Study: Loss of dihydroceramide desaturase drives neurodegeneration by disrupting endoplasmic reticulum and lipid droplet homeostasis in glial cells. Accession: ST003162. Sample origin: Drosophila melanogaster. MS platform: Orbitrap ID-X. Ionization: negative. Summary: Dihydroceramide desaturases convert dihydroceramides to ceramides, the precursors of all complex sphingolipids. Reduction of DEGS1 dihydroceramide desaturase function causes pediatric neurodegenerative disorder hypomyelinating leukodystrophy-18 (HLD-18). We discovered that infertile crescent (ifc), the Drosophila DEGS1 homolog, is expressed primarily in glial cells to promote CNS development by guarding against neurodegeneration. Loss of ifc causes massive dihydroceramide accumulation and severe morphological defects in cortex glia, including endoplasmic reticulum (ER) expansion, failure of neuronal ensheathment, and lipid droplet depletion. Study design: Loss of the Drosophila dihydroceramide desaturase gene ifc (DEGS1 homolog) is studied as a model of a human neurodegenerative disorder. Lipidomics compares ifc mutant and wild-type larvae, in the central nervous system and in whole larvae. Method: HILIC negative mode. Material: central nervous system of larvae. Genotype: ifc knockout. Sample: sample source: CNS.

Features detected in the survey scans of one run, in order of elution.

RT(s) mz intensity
179 148.040 3.5e3
179 136.943 3.4e3
179 120.057 3.3e3
179 154.018 3.0e3
179 88.004 2.9e3
179 219.078 2.8e3
179 393.278 2.2e3
179 170.036 2.1e3
179 197.958 2.1e3
179 123.949 2.1e3
181 157.077 2.9e3
183 140.976 6.2e3
183 82.030 3.6e3
183 159.965 3.0e3
183 138.890 2.9e3
184 280.205 2.4e3
186 132.954 3.6e3
186 110.940 2.7e3
186 146.046 2.2e3
186 154.918 2.1e3
188 70.946 2.6e4
188 72.943 2.2e4
188 92.025 1.3e4
188 87.973 1.1e4
188 89.970 7.3e3
188 70.945 6.9e3
188 72.942 5.9e3
188 142.973 5.8e3
188 125.900 4.5e3
188 94.013 4.3e3
188 125.946 3.1e3
188 115.076 2.2e3
188 144.970 2.1e3
190 98.966 1.7e4
190 133.041 4.6e3
190 125.899 2.7e3
192 134.047 5.4e3
192 132.937 4.3e3
192 109.041 2.6e3
194 162.982 4.4e3
196 164.071 6.5e3
196 132.929 5.3e3
196 101.061 4.0e3
196 109.942 3.1e3
196 137.035 3.0e3
196 159.965 2.5e3
196 99.009 2.3e3
198 93.009 2.4e4
198 112.984 1.4e4
198 154.919 4.6e3
198 73.029 3.9e3
198 155.046 3.8e3
198 118.041 3.4e3
198 112.004 3.3e3
198 148.040 3.2e3
198 142.041 3.1e3
199 92.025 1.5e4
199 136.893 7.9e3
199 157.123 7.0e3
199 130.041 6.4e3
199 136.863 5.3e3
199 132.020 4.9e3
199 162.982 4.9e3
199 147.030 4.6e3
199 136.051 4.2e3
199 142.051 3.3e3
199 205.075 2.8e3
199 339.201 2.6e3
199 117.056 2.2e3
199 130.996 2.1e3
199 80.975 2.1e3
199 117.046 2.0e3
201 95.025 5.0e3
201 132.937 4.3e3
201 110.025 3.5e3
201 158.036 3.4e3
201 125.946 3.1e3
201 101.024 2.6e3
201 68.996 2.1e3
203 164.071 2.3e4
203 88.004 3.9e3
205 92.025 1.2e4
205 181.052 3.3e3
205 112.052 3.1e3
205 84.020 2.8e3
205 99.009 2.6e3
205 122.025 2.3e3
205 119.035 2.1e3
207 226.993 7.2e3
207 134.866 7.2e3
207 132.954 4.1e3
207 132.866 3.2e3
207 138.890 2.9e3
207 130.051 2.7e3
207 246.053 2.6e3
207 142.998 2.4e3
207 105.019 2.2e3
209 94.925 1.3e4
209 134.943 1.2e4
209 198.954 8.9e3
209 125.900 4.4e3
209 171.067 3.1e3
209 109.041 3.1e3
209 111.056 2.6e3
209 146.036 2.3e3
211 200.048 1.6e4
211 202.045 9.4e3
211 117.019 5.0e3
211 147.045 4.1e3
211 94.005 2.6e3
211 116.072 2.5e3
211 108.020 2.5e3
211 156.056 2.0e3
212 70.946 2.5e4
212 125.946 3.3e3
212 142.041 2.9e3
214 92.928 2.0e4
214 290.776 7.5e3
214 133.041 6.2e3
214 252.942 3.4e3
214 164.012 2.7e3
214 129.039 2.7e3
216 288.779 2.7e4
216 134.865 8.8e3
216 226.993 8.3e3
216 170.997 4.5e3
216 146.046 3.6e3
218 68.014 2.1e4
218 132.868 2.1e4
218 140.012 4.5e3
218 74.940 4.1e3
218 187.097 4.0e3
218 101.024 3.0e3
218 135.020 2.2e3
220 112.984 1.5e4
220 169.098 1.3e4
220 134.047 8.0e3
220 99.009 5.6e3
220 136.863 5.6e3
220 132.020 5.6e3
220 117.019 5.3e3
220 132.030 5.2e3
220 142.051 4.2e3
220 110.025 4.2e3
220 205.075 3.5e3
220 133.052 2.8e3
220 128.999 2.6e3
220 139.051 2.3e3
220 194.057 2.2e3
220 127.897 2.2e3
222 111.019 2.5e4
222 178.051 2.3e4
222 179.056 1.9e4
222 131.046 1.6e4
222 208.935 1.5e4
222 157.052 1.4e4
222 173.009 1.3e4
222 141.030 1.2e4
222 156.041 1.1e4
222 305.082 1.1e4
222 128.034 1.1e4
222 319.097 1.1e4
222 191.020 1.0e4
222 155.046 9.1e3
222 97.040 9.0e3
222 173.057 8.5e3
222 80.965 8.1e3
222 226.013 7.9e3
222 312.909 7.4e3
222 172.063 6.9e3
222 228.990 6.3e3
222 116.034 6.1e3
222 142.998 6.0e3
222 67.030 5.7e3
222 210.983 5.3e3
222 210.932 5.2e3
222 171.067 5.2e3
222 118.051 5.1e3
222 162.031 4.7e3
222 314.906 4.1e3
222 153.030 3.7e3
222 167.837 3.6e3
222 130.014 3.6e3
222 109.041 3.4e3
222 210.052 3.0e3
222 120.057 2.9e3
222 159.041 2.5e3
222 139.015 2.5e3
222 164.046 2.5e3
222 129.030 2.4e3
222 144.030 2.3e3
222 115.051 2.2e3
222 146.036 2.2e3
222 112.040 2.1e3
222 136.040 2.1e3
222 77.014 2.1e3
222 157.087 2.1e3
222 131.045 2.0e3
222 134.061 2.0e3
222 152.046 2.0e3
